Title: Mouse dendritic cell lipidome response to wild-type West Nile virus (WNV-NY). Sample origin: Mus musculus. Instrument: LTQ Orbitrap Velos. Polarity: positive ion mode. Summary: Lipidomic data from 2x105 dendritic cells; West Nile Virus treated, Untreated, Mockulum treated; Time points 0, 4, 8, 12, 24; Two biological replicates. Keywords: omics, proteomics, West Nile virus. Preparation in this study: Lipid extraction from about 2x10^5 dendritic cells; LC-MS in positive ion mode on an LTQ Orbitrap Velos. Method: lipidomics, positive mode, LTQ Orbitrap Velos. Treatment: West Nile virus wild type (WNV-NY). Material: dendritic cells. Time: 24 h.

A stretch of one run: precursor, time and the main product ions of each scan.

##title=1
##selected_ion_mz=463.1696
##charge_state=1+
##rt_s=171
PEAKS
147.1181 Th / 30
177.0327 Th / 26
275.0104 Th / 249
321.0316 Th / 21
351.0422 Th / 200
377.0947 Th / 31
407.1056 Th / 1000
463.1682 Th / 456

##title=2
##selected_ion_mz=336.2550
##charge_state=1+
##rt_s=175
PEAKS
137.1160 Th / 145
148.9627 Th / 105
150.0225 Th / 46
164.0483 Th / 67
175.0243 Th / 60
194.1731 Th / 34
195.2307 Th / 53
212.1995 Th / 64
214.8114 Th / 73
227.0428 Th / 45
234.1136 Th / 126
235.1049 Th / 30
254.2003 Th / 33
258.2371 Th / 44
259.9281 Th / 33
263.1809 Th / 63
264.2315 Th / 69
268.2671 Th / 99
280.2672 Th / 34
291.2114 Th / 104
293.0365 Th / 62
294.3578 Th / 73
309.2802 Th / 30
318.2708 Th / 1000
319.1918 Th / 401
319.8966 Th / 73
326.8371 Th / 74
327.8554 Th / 42

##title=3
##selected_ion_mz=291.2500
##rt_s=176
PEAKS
109.9893 Th / 51
117.1121 Th / 105
133.1029 Th / 66
149.0336 Th / 47
151.1005 Th / 158
153.0324 Th / 43
161.0788 Th / 116
173.1309 Th / 52
179.0770 Th / 44
191.1132 Th / 63
193.1478 Th / 99
207.0921 Th / 82
217.1151 Th / 79
221.1570 Th / 62
223.0629 Th / 65
226.9513 Th / 119
231.2084 Th / 46
233.1474 Th / 68
245.2073 Th / 91
246.1259 Th / 62
247.1927 Th / 48
255.2173 Th / 95
256.2947 Th / 80
263.0745 Th / 104
273.1577 Th / 1000
274.2700 Th / 584
275.2097 Th / 177
282.2083 Th / 72

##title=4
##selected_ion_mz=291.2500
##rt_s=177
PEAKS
109.1056 Th / 42
117.1360 Th / 69
143.1761 Th / 72
147.0697 Th / 79
151.1866 Th / 143
153.1302 Th / 51
171.1612 Th / 38
178.0206 Th / 47
189.1799 Th / 64
193.1465 Th / 40
198.9667 Th / 66
203.1091 Th / 47
211.2091 Th / 62
214.9830 Th / 56
223.2404 Th / 46
231.1005 Th / 39
232.0971 Th / 38
235.1008 Th / 48
238.2682 Th / 47
245.1933 Th / 265
247.1855 Th / 45
248.1762 Th / 96
257.2225 Th / 82
263.2711 Th / 247
273.2490 Th / 1000
274.2766 Th / 319
275.1563 Th / 80
283.1484 Th / 70

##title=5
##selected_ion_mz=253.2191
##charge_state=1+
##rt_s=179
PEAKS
151.1909 Th / 51
165.1704 Th / 22
175.0326 Th / 23
177.0314 Th / 38
197.1180 Th / 29
207.2033 Th / 215
217.1730 Th / 168
225.1996 Th / 30
235.2003 Th / 1000
236.0444 Th / 51

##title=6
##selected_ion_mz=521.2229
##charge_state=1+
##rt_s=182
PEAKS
281.8402 Th / 40
311.0185 Th / 29
410.2617 Th / 26
423.2854 Th / 23
436.4352 Th / 21
447.2741 Th / 21
448.3688 Th / 34
459.0265 Th / 23
463.2601 Th / 85
476.3758 Th / 34
489.4339 Th / 25
503.3839 Th / 206
504.2814 Th / 1000
505.4325 Th / 102
511.8694 Th / 72
521.2260 Th / 51

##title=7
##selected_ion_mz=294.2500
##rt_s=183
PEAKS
113.0971 Th / 36
147.1181 Th / 29
165.1289 Th / 171
179.1445 Th / 32
207.1397 Th / 25
249.2236 Th / 67
259.2079 Th / 45
277.2186 Th / 1000

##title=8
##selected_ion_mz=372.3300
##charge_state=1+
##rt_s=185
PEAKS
111.0922 Th / 42
116.1171 Th / 40
130.0298 Th / 75
147.0891 Th / 30
156.1754 Th / 32
178.1562 Th / 38
193.1880 Th / 36
242.1714 Th / 56
259.2371 Th / 138
260.2739 Th / 76
263.0196 Th / 94
266.1467 Th / 30
294.1820 Th / 39
295.1276 Th / 76
309.2674 Th / 334
313.2636 Th / 58
316.1867 Th / 55
317.1334 Th / 44
327.1414 Th / 948
328.1929 Th / 60
331.1213 Th / 40
336.2207 Th / 78
337.1619 Th / 29
340.2272 Th / 115
354.2971 Th / 357
355.2728 Th / 746
356.0248 Th / 1000
357.1103 Th / 134

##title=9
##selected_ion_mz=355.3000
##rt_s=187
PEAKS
103.0624 Th / 38
175.2204 Th / 25
176.1874 Th / 29
199.1345 Th / 26
237.2199 Th / 40
255.2131 Th / 124
257.2088 Th / 32
267.0531 Th / 215
268.1277 Th / 53
276.2778 Th / 98
290.2637 Th / 28
292.3008 Th / 1000
293.3024 Th / 36
295.1074 Th / 20
297.2761 Th / 21
299.1415 Th / 68
309.0699 Th / 38
310.2900 Th / 203
319.1618 Th / 37
323.3582 Th / 21
325.7695 Th / 24
327.1944 Th / 25
337.1859 Th / 198
338.2494 Th / 143
339.2702 Th / 45

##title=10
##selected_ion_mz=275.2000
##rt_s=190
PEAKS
95.1003 Th / 50
119.0841 Th / 25
127.0564 Th / 33
130.9978 Th / 31
133.0428 Th / 20
135.1713 Th / 34
149.0995 Th / 25
159.0636 Th / 61
163.0512 Th / 78
173.1160 Th / 39
174.0949 Th / 21
175.0275 Th / 59
177.0328 Th / 188
179.0342 Th / 155
193.0939 Th / 95
215.2111 Th / 21
218.0812 Th / 24
219.2262 Th / 22
229.2240 Th / 107
231.1663 Th / 23
239.1763 Th / 102
240.2160 Th / 47
247.2166 Th / 1000
257.2015 Th / 696
258.2346 Th / 144

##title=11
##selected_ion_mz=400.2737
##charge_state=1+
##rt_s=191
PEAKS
97.0102 Th / 31
111.9708 Th / 113
139.0321 Th / 32
143.0047 Th / 41
189.1317 Th / 43
199.2145 Th / 72
228.0872 Th / 33
244.2750 Th / 72
256.1481 Th / 229
264.2256 Th / 43
267.1435 Th / 37
299.2448 Th / 369
300.2172 Th / 1000
314.2570 Th / 33
315.2065 Th / 60
323.1273 Th / 273
325.2143 Th / 65
337.2104 Th / 148
338.0279 Th / 38
340.1649 Th / 109
341.1415 Th / 62
356.2234 Th / 88
364.2875 Th / 191
368.3144 Th / 290
368.9285 Th / 64
382.3941 Th / 295
384.1538 Th / 106
392.2534 Th / 99

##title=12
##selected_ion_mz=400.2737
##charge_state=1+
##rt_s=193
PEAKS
199.0601 Th / 74
225.0015 Th / 29
238.1758 Th / 61
255.1992 Th / 146
256.2658 Th / 191
267.1173 Th / 90
284.0963 Th / 104
299.1174 Th / 644
300.2277 Th / 1000
306.2993 Th / 83
308.2831 Th / 30
310.1733 Th / 55
313.3468 Th / 188
315.2417 Th / 42
319.2081 Th / 93
323.2020 Th / 417
328.8818 Th / 37
336.2967 Th / 40
337.3412 Th / 230
344.2151 Th / 169
353.8603 Th / 49
355.3400 Th / 410
356.3618 Th / 124
358.8936 Th / 33
368.1462 Th / 439
372.3896 Th / 92
382.2894 Th / 531
383.2573 Th / 256

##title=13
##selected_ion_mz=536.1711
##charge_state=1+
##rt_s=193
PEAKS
93.1260 Th / 29
149.0460 Th / 551
167.0567 Th / 215
183.9905 Th / 29
221.0859 Th / 76
223.0658 Th / 77
239.0976 Th / 78
249.9987 Th / 30
281.0535 Th / 510
299.0640 Th / 1000
341.0220 Th / 98
344.9792 Th / 214
359.0316 Th / 143
359.1708 Th / 56
376.8004 Th / 33
415.0399 Th / 575
492.7184 Th / 32

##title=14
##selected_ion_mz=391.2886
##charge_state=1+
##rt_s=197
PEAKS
113.1466 Th / 402
148.9556 Th / 878
167.0276 Th / 258
204.1103 Th / 29
261.1195 Th / 213
271.7076 Th / 47
279.0773 Th / 1000
285.3172 Th / 23
287.1134 Th / 37
306.1548 Th / 34
308.8081 Th / 23
333.2471 Th / 36
345.3168 Th / 121
346.2822 Th / 89
346.9401 Th / 24
355.2957 Th / 26
356.2406 Th / 31
359.1359 Th / 61
363.2002 Th / 29
373.2027 Th / 155
374.3472 Th / 44
382.7057 Th / 43

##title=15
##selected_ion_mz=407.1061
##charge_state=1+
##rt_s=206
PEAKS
177.0171 Th / 71
321.0565 Th / 52
351.0164 Th / 1000
352.0112 Th / 27
377.0386 Th / 153
389.1312 Th / 25

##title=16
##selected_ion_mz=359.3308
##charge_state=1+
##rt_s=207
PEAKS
172.1526 Th / 39
186.2294 Th / 42
233.1688 Th / 21
278.2398 Th / 50
287.2323 Th / 20
296.3128 Th / 568
301.7528 Th / 24
303.2893 Th / 37
313.3640 Th / 58
314.2995 Th / 1000
315.2516 Th / 25
327.1376 Th / 38
341.2285 Th / 172
342.3132 Th / 64

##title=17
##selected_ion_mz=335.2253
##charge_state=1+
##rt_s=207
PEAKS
121.0289 Th / 23
149.0244 Th / 132
208.1332 Th / 27
241.0512 Th / 24
317.2613 Th / 1000

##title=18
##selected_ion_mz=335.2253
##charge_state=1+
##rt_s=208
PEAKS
149.1342 Th / 85
205.1077 Th / 155
223.0984 Th / 176
227.0574 Th / 22
233.0451 Th / 25
261.1693 Th / 32
271.2572 Th / 23
275.1544 Th / 29
280.1313 Th / 25
290.3185 Th / 54
299.2154 Th / 22
317.2380 Th / 1000
318.1936 Th / 91

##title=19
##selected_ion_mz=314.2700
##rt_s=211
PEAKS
142.8425 Th / 23
158.1294 Th / 22
176.0574 Th / 29
182.2333 Th / 26
223.2288 Th / 27
251.1415 Th / 27
255.2439 Th / 32
261.2132 Th / 22
269.1907 Th / 45
270.0975 Th / 33
279.2184 Th / 63
296.2604 Th / 1000
297.2482 Th / 173
298.1477 Th / 22
304.7549 Th / 28

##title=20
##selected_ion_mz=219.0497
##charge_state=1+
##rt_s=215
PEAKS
95.1114 Th / 35
141.0402 Th / 1000
145.1112 Th / 59
163.2108 Th / 218
173.1795 Th / 52
177.1624 Th / 115
191.2395 Th / 213
201.2520 Th / 381

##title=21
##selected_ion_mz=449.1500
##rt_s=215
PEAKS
109.0767 Th / 37
173.1209 Th / 22
245.7241 Th / 20
260.9950 Th / 68
337.0261 Th / 273
393.0891 Th / 1000
449.1503 Th / 260

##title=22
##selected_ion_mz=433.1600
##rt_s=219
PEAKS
158.9843 Th / 24
215.1169 Th / 126
223.0016 Th / 71
226.9993 Th / 27
244.9936 Th / 166
279.0354 Th / 221
318.9507 Th / 29
320.9509 Th / 580
322.0777 Th / 51
322.9063 Th / 185
335.2345 Th / 54
377.0673 Th / 1000
378.1691 Th / 65
415.2535 Th / 49
416.2673 Th / 57

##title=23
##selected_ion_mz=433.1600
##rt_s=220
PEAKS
158.8997 Th / 44
189.0518 Th / 29
208.8643 Th / 25
210.9540 Th / 34
215.1383 Th / 130
222.9222 Th / 122
226.9825 Th / 30
245.0064 Th / 135
271.1995 Th / 23
279.1358 Th / 378
313.2069 Th / 26
318.9155 Th / 35
320.9727 Th / 695
321.9914 Th / 40
322.9602 Th / 192
335.1821 Th / 91
377.0496 Th / 1000
378.1514 Th / 53
415.1647 Th / 76
416.3221 Th / 62

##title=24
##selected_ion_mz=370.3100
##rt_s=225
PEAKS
116.0729 Th / 75
181.0219 Th / 155
182.1632 Th / 132
195.2011 Th / 70
216.1149 Th / 86
249.2702 Th / 66
250.2508 Th / 131
255.2440 Th / 195
259.1051 Th / 88
263.1645 Th / 108
266.1996 Th / 119
270.2014 Th / 88
285.2151 Th / 100
297.7602 Th / 106
307.2263 Th / 408
310.1700 Th / 210
312.3337 Th / 154
314.1270 Th / 133
325.3887 Th / 371
326.2506 Th / 331
327.3877 Th / 248
328.0366 Th / 122
328.9956 Th / 77
334.4005 Th / 118
338.2703 Th / 201
352.2249 Th / 1000
353.1321 Th / 803
355.0782 Th / 750

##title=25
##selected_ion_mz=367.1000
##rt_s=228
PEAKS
173.1535 Th / 31
175.0648 Th / 77
247.9510 Th / 32
255.1756 Th / 23
267.1508 Th / 25
295.1974 Th / 21
303.2600 Th / 40
307.3242 Th / 81
309.0071 Th / 1000
310.8763 Th / 23
313.6929 Th / 26
322.1532 Th / 78
325.2791 Th / 37
331.2119 Th / 65
335.0428 Th / 29
340.1540 Th / 382
348.0627 Th / 28
349.2853 Th / 211
350.2201 Th / 93

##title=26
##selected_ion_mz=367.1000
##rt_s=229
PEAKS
151.1650 Th / 36
175.0479 Th / 91
183.8100 Th / 21
195.1620 Th / 21
213.0820 Th / 23
215.1674 Th / 51
233.1453 Th / 211
251.0361 Th / 73
253.0675 Th / 25
264.2492 Th / 33
280.3294 Th / 22
292.2338 Th / 68
295.0092 Th / 20
305.2779 Th / 47
307.1021 Th / 43
307.8230 Th / 22
309.0504 Th / 1000
309.8086 Th / 32
311.0836 Th / 21
320.2946 Th / 25
321.2535 Th / 51
322.1924 Th / 64
328.9844 Th / 23
339.1092 Th / 48
340.1211 Th / 281
349.0386 Th / 225
350.1856 Th / 30

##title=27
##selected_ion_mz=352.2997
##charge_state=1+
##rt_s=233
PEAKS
95.0259 Th / 99
98.9726 Th / 152
159.0241 Th / 93
184.1516 Th / 106
218.1639 Th / 64
221.1693 Th / 170
243.2646 Th / 148
249.2617 Th / 101
259.0895 Th / 107
263.1125 Th / 180
264.0835 Th / 204
267.0467 Th / 83
273.8324 Th / 178
281.1745 Th / 92
282.2556 Th / 85
289.3262 Th / 172
293.0538 Th / 137
294.1768 Th / 409
295.0577 Th / 87
296.1818 Th / 82
306.3077 Th / 423
307.2729 Th / 212
310.1130 Th / 106
317.0665 Th / 236
320.3871 Th / 129
334.1293 Th / 1000
335.1035 Th / 490
342.7412 Th / 134

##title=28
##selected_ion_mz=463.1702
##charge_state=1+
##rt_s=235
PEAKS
146.0303 Th / 25
147.1180 Th / 40
179.0491 Th / 31
211.1685 Th / 26
275.0101 Th / 319
286.2794 Th / 33
318.1055 Th / 29
346.7550 Th / 31
351.0433 Th / 193
360.4115 Th / 35
374.0642 Th / 25
376.8257 Th / 27
407.1053 Th / 1000
463.1664 Th / 750

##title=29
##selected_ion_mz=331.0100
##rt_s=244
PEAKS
96.9834 Th / 22
98.9850 Th / 1000
100.9895 Th / 32
108.0453 Th / 125
116.0545 Th / 35
174.9936 Th / 139
175.0169 Th / 35
176.9907 Th / 271
215.2625 Th / 29
273.2898 Th / 25
273.8512 Th / 26
290.8698 Th / 20
296.3597 Th / 21
331.0053 Th / 33

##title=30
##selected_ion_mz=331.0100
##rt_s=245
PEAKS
142.1030 Th / 28
174.9721 Th / 27
177.0921 Th / 91
232.9693 Th / 50
245.9363 Th / 28
252.9088 Th / 1000
254.9384 Th / 774
271.1277 Th / 43
278.0545 Th / 32
286.1218 Th / 22
290.0435 Th / 28
308.7064 Th / 42
313.0800 Th / 143
323.1222 Th / 23

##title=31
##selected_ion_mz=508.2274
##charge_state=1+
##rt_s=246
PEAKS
165.1173 Th / 58
185.0426 Th / 58
357.2296 Th / 30
385.7031 Th / 55
387.2043 Th / 59
395.3486 Th / 36
396.1444 Th / 43
412.1931 Th / 50
417.9884 Th / 49
423.0136 Th / 51
423.8304 Th / 55
433.3167 Th / 138
435.0218 Th / 44
445.6970 Th / 130
447.2186 Th / 54
450.6809 Th / 32
455.2025 Th / 36
462.1530 Th / 98
463.2538 Th / 1000
464.0685 Th / 117
465.1684 Th / 531
466.3178 Th / 70
479.1986 Th / 302
483.8419 Th / 58
490.2098 Th / 168
491.0756 Th / 190
491.9058 Th / 78
500.3339 Th / 46

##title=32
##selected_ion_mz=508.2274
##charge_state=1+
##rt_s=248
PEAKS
167.1842 Th / 178
222.9248 Th / 83
312.2800 Th / 201
387.1723 Th / 175
389.0799 Th / 109
409.2377 Th / 105
410.2201 Th / 212
422.8060 Th / 172
433.2697 Th / 144
437.3106 Th / 81
451.2856 Th / 152
452.2394 Th / 104
453.2340 Th / 239
462.0998 Th / 102
463.2311 Th / 1000
464.7275 Th / 141
465.3616 Th / 594
466.2650 Th / 449
467.0090 Th / 212
472.9530 Th / 100
477.1732 Th / 266
478.0983 Th / 100
479.2537 Th / 227
490.7430 Th / 835
491.4004 Th / 277
492.4056 Th / 148
499.4995 Th / 234
504.0466 Th / 86

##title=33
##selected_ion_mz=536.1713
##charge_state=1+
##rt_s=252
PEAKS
97.1305 Th / 28
122.9222 Th / 28
149.0460 Th / 530
167.0565 Th / 189
221.0855 Th / 91
223.0658 Th / 105
239.0067 Th / 27
239.0972 Th / 95
252.1273 Th / 28
271.7008 Th / 31
281.0532 Th / 518
299.0643 Th / 1000
326.9681 Th / 41
334.1956 Th / 30
341.0186 Th / 59
344.9790 Th / 208
359.0319 Th / 148
415.0403 Th / 561
426.0953 Th / 33
495.0767 Th / 50
503.1128 Th / 31
523.0612 Th / 29
525.0867 Th / 27

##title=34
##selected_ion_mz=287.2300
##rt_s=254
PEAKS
116.0287 Th / 103
164.9207 Th / 47
169.2137 Th / 51
177.0530 Th / 562
177.9313 Th / 77
197.0905 Th / 76
209.2300 Th / 90
213.1064 Th / 105
215.1761 Th / 58
215.9983 Th / 66
223.0017 Th / 308
224.9763 Th / 530
226.9965 Th / 87
231.1652 Th / 100
241.0943 Th / 175
243.3062 Th / 74
245.1899 Th / 78
255.2056 Th / 119
259.2375 Th / 81
269.2022 Th / 1000

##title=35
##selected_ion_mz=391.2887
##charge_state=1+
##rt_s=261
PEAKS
113.0490 Th / 273
148.9541 Th / 941
167.0909 Th / 209
183.0912 Th / 42
186.1601 Th / 23
201.1705 Th / 33
216.2767 Th / 53
239.1506 Th / 42
257.2572 Th / 29
261.1706 Th / 189
265.1928 Th / 25
278.3454 Th / 25
279.1477 Th / 1000
279.8840 Th / 47
286.2751 Th / 40
320.9224 Th / 32
333.2743 Th / 25
346.2425 Th / 35
347.7155 Th / 35
359.2354 Th / 22
363.2174 Th / 76
365.1055 Th / 29
373.1129 Th / 216
374.2072 Th / 124

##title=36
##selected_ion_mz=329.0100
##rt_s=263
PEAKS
98.9851 Th / 1000
116.0538 Th / 222
174.9936 Th / 247
176.9906 Th / 100
253.0000 Th / 40
329.0087 Th / 142

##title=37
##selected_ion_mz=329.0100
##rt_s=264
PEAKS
174.9724 Th / 156
176.9775 Th / 44
250.9776 Th / 625
251.7607 Th / 31
252.9604 Th / 1000
293.1823 Th / 29
311.2357 Th / 80

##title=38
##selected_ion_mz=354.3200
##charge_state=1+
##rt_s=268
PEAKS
87.0978 Th / 33
101.0402 Th / 21
103.1012 Th / 1000
175.0947 Th / 917
178.0561 Th / 24
191.1590 Th / 48
209.1373 Th / 24
224.2036 Th / 54
255.1328 Th / 35
256.2041 Th / 35
265.1036 Th / 48
267.1162 Th / 236
269.9011 Th / 104
278.2665 Th / 90
282.2039 Th / 21
289.2536 Th / 35
295.2245 Th / 42
309.2982 Th / 150
312.1229 Th / 40
313.0760 Th / 73
318.2543 Th / 100
319.3198 Th / 23
326.1993 Th / 39
336.3351 Th / 317
337.2438 Th / 686

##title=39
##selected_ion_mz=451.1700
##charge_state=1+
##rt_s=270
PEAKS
199.0941 Th / 115
244.9334 Th / 1000
387.2772 Th / 57
395.0764 Th / 856
433.1918 Th / 68

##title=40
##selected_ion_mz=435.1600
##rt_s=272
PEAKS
159.0805 Th / 27
208.9551 Th / 27
215.2267 Th / 101
216.1785 Th / 58
223.1574 Th / 119
224.0832 Th / 35
225.0723 Th / 26
227.0423 Th / 29
228.9978 Th / 230
245.1538 Th / 79
246.0291 Th / 49
247.0027 Th / 65
279.0886 Th / 153
280.1472 Th / 108
281.1485 Th / 187
320.9888 Th / 155
322.1224 Th / 156
323.0130 Th / 573
323.9707 Th / 76
324.8975 Th / 139
377.1870 Th / 82
378.0799 Th / 419
379.0843 Th / 1000
380.1478 Th / 55
412.9852 Th / 27
416.7121 Th / 36
417.3277 Th / 40
418.2967 Th / 45

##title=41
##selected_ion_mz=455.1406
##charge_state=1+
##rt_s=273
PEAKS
140.0874 Th / 180
163.1256 Th / 81
195.1769 Th / 135
219.8726 Th / 80
246.1854 Th / 79
255.2234 Th / 119
259.0824 Th / 153
263.2483 Th / 140
270.2099 Th / 101
281.3533 Th / 491
307.1902 Th / 97
367.2870 Th / 122
369.9355 Th / 77
375.2657 Th / 934
376.3504 Th / 76
377.0682 Th / 132
377.7075 Th / 119
391.2906 Th / 135
392.1650 Th / 180
396.1270 Th / 82
397.3586 Th / 115
409.3099 Th / 538
410.3274 Th / 267
418.8048 Th / 94
423.0341 Th / 369
437.3115 Th / 1000
438.4362 Th / 399
446.4201 Th / 362

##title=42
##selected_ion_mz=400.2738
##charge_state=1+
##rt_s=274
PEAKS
199.1174 Th / 79
200.0800 Th / 74
205.1350 Th / 61
226.1527 Th / 47
267.1194 Th / 103
276.3383 Th / 56
277.2117 Th / 56
278.1925 Th / 43
290.3148 Th / 74
298.0061 Th / 28
299.2221 Th / 387
300.1559 Th / 1000
310.2086 Th / 62
315.0146 Th / 51
319.3061 Th / 148
323.3381 Th / 379
330.0754 Th / 67
337.2766 Th / 196
341.2219 Th / 61
344.3610 Th / 27
355.2446 Th / 383
356.2231 Th / 138
367.6977 Th / 112
368.3136 Th / 385
372.3746 Th / 82
377.8010 Th / 36
382.2061 Th / 266
383.0542 Th / 205

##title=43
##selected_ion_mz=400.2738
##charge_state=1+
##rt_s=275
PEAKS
199.0922 Th / 243
200.0912 Th / 67
210.9168 Th / 44
238.1938 Th / 114
256.2802 Th / 214
267.1332 Th / 114
290.1085 Th / 93
295.1385 Th / 86
299.3634 Th / 317
300.2381 Th / 1000
301.0674 Th / 99
310.2144 Th / 86
315.1953 Th / 62
318.3972 Th / 49
323.2282 Th / 399
325.1050 Th / 142
337.4090 Th / 531
338.3257 Th / 60
355.4167 Th / 417
362.3165 Th / 89
364.3588 Th / 115
365.4513 Th / 192
368.3899 Th / 263
372.1914 Th / 64
382.3087 Th / 479
383.3265 Th / 483
384.3766 Th / 45
391.6897 Th / 90

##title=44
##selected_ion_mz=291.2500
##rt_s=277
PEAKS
121.0852 Th / 21
147.1136 Th / 31
151.0680 Th / 124
160.9987 Th / 21
168.1071 Th / 21
179.0448 Th / 35
215.2756 Th / 21
219.1446 Th / 31
221.2803 Th / 22
223.1107 Th / 28
224.0912 Th / 33
228.2686 Th / 25
231.1535 Th / 63
232.2531 Th / 20
233.1320 Th / 31
245.2639 Th / 119
247.1398 Th / 33
255.1551 Th / 69
256.1580 Th / 101
263.2333 Th / 99
273.2474 Th / 678
274.2375 Th / 1000

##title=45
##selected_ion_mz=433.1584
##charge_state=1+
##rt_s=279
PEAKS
159.0757 Th / 33
215.0804 Th / 98
222.9744 Th / 118
244.9325 Th / 143
279.0577 Th / 330
320.9851 Th / 353
335.1970 Th / 60
377.0758 Th / 1000
377.8878 Th / 21

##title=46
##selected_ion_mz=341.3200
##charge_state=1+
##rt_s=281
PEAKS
164.2115 Th / 440
207.7560 Th / 339
223.2071 Th / 777
269.2114 Th / 650
287.2242 Th / 911
324.9891 Th / 1000

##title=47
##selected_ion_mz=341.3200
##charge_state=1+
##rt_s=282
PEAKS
123.1573 Th / 70
129.0700 Th / 74
153.1528 Th / 71
155.1266 Th / 100
168.1792 Th / 49
171.1680 Th / 51
177.0932 Th / 98
199.1827 Th / 57
207.0434 Th / 82
229.0946 Th / 65
241.1797 Th / 60
267.1920 Th / 94
269.1949 Th / 1000
271.0961 Th / 66
278.2809 Th / 376
283.1449 Th / 58
295.2355 Th / 57
296.3163 Th / 147
297.1837 Th / 67
300.0984 Th / 49
305.1214 Th / 136
309.0739 Th / 56
310.3136 Th / 44
313.0920 Th / 94
323.3069 Th / 963
324.2420 Th / 595
325.1797 Th / 93
332.8023 Th / 56

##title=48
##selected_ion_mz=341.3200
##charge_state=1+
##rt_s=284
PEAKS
128.0415 Th / 33
138.1703 Th / 33
161.1047 Th / 56
201.1899 Th / 61
202.1141 Th / 42
208.0892 Th / 30
211.0873 Th / 47
223.1764 Th / 65
241.2527 Th / 84
249.2666 Th / 46
251.2000 Th / 191
267.1068 Th / 30
269.2365 Th / 769
278.2756 Th / 439
285.1161 Th / 85
294.1149 Th / 54
295.2309 Th / 96
296.1788 Th / 93
300.3477 Th / 83
304.1623 Th / 33
305.2703 Th / 82
306.0953 Th / 35
309.2359 Th / 55
316.0428 Th / 32
323.2541 Th / 1000
324.1712 Th / 136
325.0740 Th / 63
332.9839 Th / 106

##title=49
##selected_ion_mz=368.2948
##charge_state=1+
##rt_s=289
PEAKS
96.9263 Th / 65
163.1060 Th / 73
181.0794 Th / 155
223.1658 Th / 64
239.2835 Th / 73
247.2497 Th / 69
254.1188 Th / 185
267.2639 Th / 125
269.2777 Th / 65
279.2469 Th / 109
281.1751 Th / 69
285.8268 Th / 65
292.2988 Th / 62
293.2027 Th / 100
305.2037 Th / 154
308.1827 Th / 211
309.2044 Th / 157
310.1098 Th / 109
313.1789 Th / 130
318.3244 Th / 62
322.2632 Th / 89
323.2698 Th / 146
327.1331 Th / 551
332.2453 Th / 185
336.1852 Th / 168
341.1273 Th / 225
350.2284 Th / 494
351.1954 Th / 1000

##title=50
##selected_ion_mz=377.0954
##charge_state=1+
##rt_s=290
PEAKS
159.0265 Th / 30
215.2408 Th / 34
223.1472 Th / 60
245.0624 Th / 34
247.0713 Th / 29
270.1295 Th / 39
279.1224 Th / 353
290.1819 Th / 24
301.2430 Th / 21
320.9942 Th / 1000
322.0844 Th / 57
342.1673 Th / 25
345.1519 Th / 127
349.8253 Th / 22
359.2264 Th / 138
360.2281 Th / 25

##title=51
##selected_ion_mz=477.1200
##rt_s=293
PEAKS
132.9620 Th / 66
173.1866 Th / 31
188.9749 Th / 73
193.1560 Th / 105
198.9673 Th / 33
200.1033 Th / 38
222.0939 Th / 50
225.0394 Th / 36
245.1157 Th / 38
255.1211 Th / 128
305.2101 Th / 60
313.1449 Th / 81
324.3021 Th / 96
325.0287 Th / 73
328.2482 Th / 34
367.3782 Th / 39
383.1863 Th / 86
390.4532 Th / 38
404.7377 Th / 64
408.3382 Th / 113
414.3143 Th / 420
421.2346 Th / 48
431.9876 Th / 41
432.9401 Th / 180
459.2853 Th / 597
460.2679 Th / 1000
